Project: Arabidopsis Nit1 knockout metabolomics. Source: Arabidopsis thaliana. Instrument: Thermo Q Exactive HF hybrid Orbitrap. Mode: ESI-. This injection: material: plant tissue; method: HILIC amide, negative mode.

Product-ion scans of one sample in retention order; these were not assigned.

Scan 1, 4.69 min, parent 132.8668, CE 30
132.867, 100
115.002, 3
71.013, 2
72.992, 2
75.007, 1

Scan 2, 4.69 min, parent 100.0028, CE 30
72.992, 100
72.016, 52
71.013, 17
54.005, 2

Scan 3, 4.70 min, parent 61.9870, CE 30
61.987, 100

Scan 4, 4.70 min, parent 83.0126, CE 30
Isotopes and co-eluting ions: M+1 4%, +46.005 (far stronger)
83.013, 100
55.018, 89
71.013, 3

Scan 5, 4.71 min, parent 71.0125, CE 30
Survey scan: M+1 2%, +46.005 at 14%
71.013, 100
53.002, 10
68.997, 4

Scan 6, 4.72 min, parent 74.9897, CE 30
74.990, 100
60.974, 3
72.974, 2

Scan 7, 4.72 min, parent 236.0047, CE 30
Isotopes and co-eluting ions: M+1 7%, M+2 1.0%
61.987, 100
142.998, 10
173.008, 1

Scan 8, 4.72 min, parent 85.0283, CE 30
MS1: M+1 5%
55.018, 100
57.033, 46
85.028, 42

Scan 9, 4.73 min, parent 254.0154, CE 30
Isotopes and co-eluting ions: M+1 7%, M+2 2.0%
61.987, 100

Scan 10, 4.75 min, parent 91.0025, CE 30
60.210, 100
71.238, 100
51.031, 92
65.213, 92

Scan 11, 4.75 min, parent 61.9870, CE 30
61.987, 100

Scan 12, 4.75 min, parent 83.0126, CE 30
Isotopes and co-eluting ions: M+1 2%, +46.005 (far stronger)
83.013, 100
55.018, 89
71.013, 5
